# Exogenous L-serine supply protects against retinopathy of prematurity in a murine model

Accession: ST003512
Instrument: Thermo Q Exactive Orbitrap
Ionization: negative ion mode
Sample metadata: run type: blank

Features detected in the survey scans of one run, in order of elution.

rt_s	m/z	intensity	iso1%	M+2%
113	238.0832	3.1e4	-	-
113	147.0742	2.2e4	-	-
113	88.5025	1.9e4	-	-
113	69.9281	1.6e4	-	-
113	135.9436	1.4e4	-	-
113	271.1301	1.3e4	-	-
113	323.1672	1.3e4	-	-
113	245.0779	1.2e4	-	-
113	260.1140	1.2e4	-	-
113	146.0474	1.0e4	-	-
113	69.9015	9.9e3	-	-
113	92.0128	9.8e3	-	-
113	91.7173	9.2e3	-	-
113	91.0130	8.0e3	-	-
114	121.0585	3.3e4	-	-
114	96.0316	2.7e4	-	-
114	107.0600	1.8e4	-	-
114	280.0939	1.7e4	-	-
114	221.1030	1.5e4	-	-
114	156.0300	1.5e4	-	-
114	150.0487	1.4e4	-	-
114	258.1096	1.4e4	-	-
114	575.3987	1.1e4	-	-
114	684.7632	1.1e4	-	-
114	233.0779	8.3e3	-	-
115	185.0692	2.7e4	-	-
115	499.1477	1.9e4	-	-
115	134.0617	1.6e4	-	-
115	203.0754	1.3e4	-	-
115	185.0647	1.3e4	-	-
115	263.1037	1.1e4	-	-
115	194.0920	1.1e4	-	-
115	205.0910	1.0e4	-	-
115	257.0780	1.0e4	-	-
115	88.4294	1.0e4	-	-
115	229.1081	9.5e3	-	-
115	124.0389	9.2e3	-	-
117	84.7983	1.8e4	-	-
117	127.8958	1.2e4	-	-
117	277.0003	1.0e4	-	-
118	94.9627	2.2e4	-	-
118	183.0100	1.5e4	-	-
118	180.0399	1.3e4	-	-
118	137.0261	1.0e4	-	-
119	163.0690	1.8e4	-	-
121	226.5640	1.0e4	-	-
122	203.8329	9.4e3	-	-
123	299.1475	1.8e4	-	-
123	87.0438	1.7e4	-	-
123	575.3856	1.3e4	-	-
123	117.9273	1.2e4	-	-
123	233.1031	1.2e4	-	-
123	255.3056	8.9e3	-	-
125	93.0194	1.6e4	-	-
125	235.0724	1.3e4	-	-
125	88.5012	1.3e4	-	-
125	271.0937	1.3e4	-	-
125	153.0767	1.3e4	-	-
125	254.2192	1.1e4	-	-
126	291.1100	1.1e4	-	-
127	134.9716	1.4e4	-	-
127	251.9937	1.0e4	-	-
127	119.0391	7.1e3	-	-
128	222.0768	3.0e4	-	-
128	78.3966	1.8e4	-	-
128	354.0057	1.8e4	-	-
128	145.0140	1.5e4	-	-
128	178.9822	1.5e4	-	-
128	279.1100	1.4e4	-	-
128	115.5949	1.3e4	-	-
128	187.2436	1.1e4	-	-
128	260.1138	9.5e3	-	-
128	224.0674	8.4e3	-	-
130	83.0374	1.6e4	-	-
130	462.3754	1.5e4	-	-
130	354.0092	1.3e4	-	-
130	143.0811	1.3e4	-	-
130	279.7093	1.2e4	-	-
130	82.0478	1.2e4	-	-
130	206.1032	1.0e4	-	-
130	91.0445	9.3e3	-	-
131	162.0851	1.6e4	-	-
132	192.0512	1.0e4	-	-
134	203.0753	1.4e4	-	-
134	219.0985	1.1e4	-	-
136	149.0340	2.6e4	-	-
136	155.0445	2.0e4	-	-
136	109.0029	1.8e4	-	-
136	194.0555	1.6e4	-	-
136	182.0556	1.2e4	-	-
138	100.9843	1.1e4	-	-
138	132.0292	1.0e4	-	-
139	178.0970	1.5e4	-	-
139	91.7172	8.7e3	-	-
139	211.0803	8.4e3	-	-
140	96.0190	2.0e4	-	-
140	83.0373	1.7e4	-	-
140	109.0597	1.4e4	-	-
140	244.0938	9.7e3	-	-
142	107.0152	3.3e4	-	-
142	152.0813	2.7e4	-	-
142	192.0763	2.4e4	-	-
142	258.0982	1.3e4	-	-
142	127.8958	1.2e4	-	-
142	906.2443	9.3e3	-	-
143	132.0301	1.8e4	-	-
143	139.0055	1.4e4	-	-
143	209.0566	1.3e4	-	-
143	150.0487	1.2e4	-	-
143	101.0343	1.1e4	-	-
143	257.0780	8.7e3	-	-
144	215.0672	3.0e4	-	-
144	135.9436	1.4e4	-	-
144	156.0300	1.4e4	-	-
144	194.0668	1.3e4	-	-
146	83.0431	1.3e4	-	-
147	78.3958	2.1e4	-	-
147	157.3368	1.4e4	-	-
148	170.0708	3.5e4	-	-
148	282.1096	3.4e4	-	-
148	217.0717	3.4e4	-	-
148	244.0827	3.4e4	-	-
148	240.0989	3.0e4	-	-
148	186.0658	3.0e4	-	-
148	190.0607	2.9e4	-	-
148	268.0939	2.8e4	-	-
148	267.0987	2.8e4	-	-
148	254.1035	2.8e4	-	-
148	249.0881	2.6e4	-	-
148	254.1147	2.6e4	-	-
148	189.0402	2.6e4	-	-
148	181.0715	2.6e4	-	-
148	160.0864	2.6e4	-	-
148	212.0563	2.5e4	-	-
148	281.1144	2.5e4	-	-
148	253.1194	2.5e4	-	-
148	175.0973	2.4e4	-	-
148	123.0378	2.4e4	-	-
148	228.0988	2.3e4	-	-
148	259.0936	2.1e4	-	-
148	238.0721	2.1e4	-	-
148	239.0673	2.0e4	-	-
148	246.0983	2.0e4	-	-
148	294.1097	2.0e4	-	-
148	227.0924	2.0e4	-	-
148	178.0800	2.0e4	-	-
148	235.0723	1.9e4	-	-
148	273.1094	1.9e4	-	-
148	91.0125	1.8e4	-	-
148	171.0297	1.8e4	-	-
148	226.0913	1.8e4	-	-
148	276.0988	1.8e4	-	-
148	92.0128	1.7e4	-	-
148	293.1256	1.7e4	-	-
148	88.5019	1.7e4	-	-
148	143.0467	1.7e4	-	-
148	174.0851	1.6e4	-	-
148	134.8633	1.5e4	-	-
148	215.0754	1.5e4	-	-
148	69.9276	1.4e4	-	-
148	629.3437	1.4e4	-	-
148	168.0551	1.3e4	-	-
148	248.1141	1.3e4	-	-
148	211.0610	1.3e4	-	-
148	280.1303	1.2e4	-	-
148	245.0779	1.2e4	-	-
148	229.1081	1.2e4	-	-
149	137.0705	3.2e4	-	-
149	263.1039	1.7e4	-	-
149	271.0936	1.4e4	-	-
149	196.9705	1.1e4	-	-
151	231.0873	1.6e4	-	-
151	121.0028	1.5e4	-	-
151	191.1062	1.3e4	-	-
151	256.9598	1.3e4	-	-
151	256.1190	1.2e4	-	-
151	221.1030	1.2e4	-	-
151	134.9715	1.2e4	-	-
151	89.8164	9.6e3	-	-
151	88.8879	8.4e3	-	-
152	222.0771	3.1e4	-	-
152	499.1477	2.4e4	-	-
152	168.0399	2.2e4	-	-
152	513.1630	2.0e4	-	-
152	279.2316	1.8e4	-	-
152	85.0030	1.7e4	-	-
152	129.0906	1.5e4	-	-
152	327.1896	1.4e4	-	-
152	210.9124	1.0e4	-	-
152	124.0059	9.3e3	-	-
152	106.0274	9.0e3	-	-
153	176.0450	3.3e4	-	-
153	110.0233	3.3e4	-	-
153	97.0030	2.7e4	-	-
153	153.0290	2.1e4	-	-
153	180.0399	2.0e4	-	-
153	93.0193	1.9e4	-	-
153	141.0289	1.9e4	-	-
153	126.0181	1.8e4	-	-
153	192.0511	1.4e4	-	-
153	284.1252	1.4e4	-	-
153	183.0101	1.3e4	-	-
153	233.9229	1.3e4	-	-
153	174.0488	1.2e4	-	-
153	139.0691	1.1e4	-	-
155	313.1739	1.5e4	-	-
155	204.0512	1.4e4	-	-
155	103.0386	1.4e4	-	-
155	323.1672	1.1e4	-	-
156	828.5872	9.9e3	-	-
157	258.9198	1.5e4	-	-
157	162.0531	1.3e4	-	-
157	184.0694	8.4e3	-	-
159	148.0864	1.4e4	-	-
159	108.0269	1.1e4	-	-
160	226.5643	7.6e3	-	-
163	103.0288	2.3e4	-	-
163	129.0317	1.8e4	-	-
163	232.1190	1.5e4	-	-
163	109.0598	1.5e4	-	-
163	215.0560	1.3e4	-	-
163	238.0720	1.2e4	-	-
163	285.1092	1.2e4	-	-
163	91.0445	1.1e4	-	-
163	131.0620	8.7e3	-	-
164	94.9963	2.1e4	-	-
164	83.0431	9.9e3	-	-
166	187.1072	1.1e4	-	-
167	316.0240	3.5e4	-	-
167	309.1728	3.0e4	-	-
167	258.0983	1.3e4	-	-
167	120.0315	1.2e4	-	-
170	278.1782	3.4e4	-	-
170	214.8314	1.3e4	-	-
170	187.2437	9.8e3	-	-
172	132.8663	3.5e4	-	-
172	297.2422	2.5e4	-	-
172	233.9832	2.2e4	-	-
172	134.8633	2.1e4	-	-
172	134.0621	1.7e4	-	-
174	225.1845	2.0e4	-	-
174	99.0009	1.7e4	-	-
174	121.0280	1.6e4	-	-
174	204.9333	1.5e4	-	-
174	235.9738	1.3e4	-	-
176	214.1083	3.5e4	-	-
176	176.0193	3.3e4	-	-
176	107.0553	3.3e4	-	-
176	252.0720	3.3e4	-	-
176	301.2159	2.9e4	-	-
176	173.0646	2.7e4	-	-
176	241.1194	1.9e4	-	-
176	126.0658	1.9e4	-	-
176	248.9574	1.8e4	-	-
176	96.9343	1.7e4	-	-
176	313.0772	1.6e4	-	-
176	85.0394	1.5e4	-	-
176	239.1273	1.5e4	-	-
176	217.0910	1.4e4	-	-
176	83.0100	1.4e4	-	-
176	213.0960	1.3e4	-	-
176	195.0872	1.3e4	-	-
176	209.0567	1.2e4	-	-
176	132.0827	1.1e4	-	-
176	121.0028	1.1e4	-	-
177	224.0264	2.8e4	-	-
177	355.1669	2.8e4	-	-
177	163.1113	2.5e4	-	-
177	277.0004	2.0e4	-	-
177	240.0578	1.8e4	-	-
177	241.0552	1.5e4	-	-
177	307.1538	1.4e4	-	-
179	248.0785	3.4e4	-	-
179	135.9881	3.4e4	-	-
179	220.0825	3.3e4	-	-
179	271.2267	2.8e4	-	-
179	208.9258	2.2e4	-	-
179	295.1539	2.1e4	-	-
179	138.0181	2.0e4	-	-
179	294.1098	1.7e4	-	-
179	105.0318	1.6e4	-	-
179	209.1532	1.5e4	-	-
179	254.1035	1.5e4	-	-
179	108.0463	1.5e4	-	-
179	197.1531	1.4e4	-	-
179	223.7968	1.3e4	-	-
179	117.9272	1.3e4	-	-
179	104.0161	1.0e4	-	-
181	207.1374	3.5e4	-	-
181	249.1484	2.0e4	-	-
181	358.8991	1.9e4	-	-
181	356.1703	1.9e4	-	-
181	69.9272	1.6e4	-	-
182	246.9339	2.7e4	-	-
182	134.0054	2.4e4	-	-
182	166.9769	2.3e4	-	-
182	178.0800	1.5e4	-	-
182	232.1189	1.1e4	-	-
183	271.9538	3.1e4	-	-
183	243.1953	1.5e4	-	-
183	201.0960	1.1e4	-	-
183	82.0294	1.0e4	-	-
184	94.9958	3.4e4	-	-
184	261.0479	2.9e4	-	-
184	351.9784	2.7e4	-	-
184	84.7989	1.9e4	-	-
184	222.0810	1.5e4	-	-
184	161.0534	1.5e4	-	-
184	906.2506	1.1e4	-	-
184	263.1037	1.1e4	-	-
186	141.0191	2.9e4	-	-
186	208.0614	2.8e4	-	-
186	214.0913	2.7e4	-	-
186	109.0505	2.7e4	-	-
186	185.0565	2.4e4	-	-
186	107.0600	2.4e4	-	-
186	244.0827	2.3e4	-	-
186	209.0566	2.1e4	-	-
186	132.0304	2.1e4	-	-
186	235.0723	1.7e4	-	-
186	144.0188	1.5e4	-	-
186	227.0923	1.5e4	-	-
186	125.0534	1.5e4	-	-
186	256.1191	1.3e4	-	-
186	109.0598	1.3e4	-	-
186	281.1143	1.3e4	-	-
186	183.0297	1.2e4	-	-
186	78.3971	1.2e4	-	-
187	107.0153	3.1e4	-	-
187	121.0272	2.1e4	-	-
188	349.9802	2.2e4	-	-
188	184.0694	1.3e4	-	-
188	226.0914	1.3e4	-	-
188	150.0487	1.2e4	-	-
188	171.0297	1.2e4	-	-
190	94.9963	2.0e4	-	-
190	320.8636	2.0e4	-	-
190	94.9628	1.9e4	-	-
190	173.1167	1.6e4	-	-
190	132.0278	6.9e3	-	-
191	109.9406	2.7e4	-	-
191	315.1953	1.8e4	-	-
191	121.0028	1.1e4	-	-
191	629.3415	1.1e4	-	-
192	189.0403	1.5e4	-	-
192	137.0260	1.1e4	-	-
192	178.9822	1.0e4	-	-
192	129.0317	9.7e3	-	-
194	130.9296	3.0e4	-	-
194	78.3962	1.9e4	-	-
194	165.0178	1.6e4	-	-
194	153.0654	1.6e4	-	-
194	221.0806	1.5e4	-	-
194	155.1061	1.5e4	-	-
194	143.0810	1.2e4	-	-
194	202.1084	1.2e4	-	-
194	135.9435	1.1e4	-	-
194	187.2436	1.1e4	-	-
195	197.9656	3.0e4	-	-
195	194.9722	2.1e4	-	-
195	83.0375	1.8e4	-	-
195	163.1112	1.4e4	-	-
195	239.0673	1.1e4	-	-
195	207.8640	1.0e4	-	-
195	828.5935	9.6e3	-	-
195	271.0938	8.1e3	-	-
196	241.9947	2.3e4	-	-
196	244.1190	1.7e4	-	-
196	228.0989	1.3e4	-	-
196	153.0766	1.1e4	-	-
197	233.9180	2.1e4	-	-
197	199.1324	2.0e4	-	-
197	256.0940	1.8e4	-	-
197	115.9382	1.6e4	-	-
197	196.9705	1.6e4	-	-
197	132.9279	1.4e4	-	-
197	204.9333	1.2e4	-	-
199	159.1010	1.7e4	-	-
199	136.0137	1.6e4	-	-
199	145.0585	1.6e4	-	-
200	156.9391	3.0e4	-	-
201	185.1168	3.2e4	-	-
201	217.8344	1.3e4	-	-
203	125.8989	3.5e4	-	-
203	225.0062	3.5e4	-	-
203	185.0263	1.3e4	-	-
203	134.0625	1.2e4	-	-
203	211.0804	1.2e4	-	-
203	235.9738	9.5e3	-	-
203	78.3652	9.1e3	-	-
204	374.2437	3.5e4	-	-
204	129.0542	1.8e4	-	-
204	199.0056	1.7e4	-	-
204	220.1455	1.2e4	-	-
204	216.8288	8.9e3	-	-
205	117.9272	1.0e4	-	-
205	235.0724	8.2e3	-	-
207	203.8329	2.0e4	-	-
207	127.8958	1.9e4	-	-
207	265.1195	1.0e4	-	-
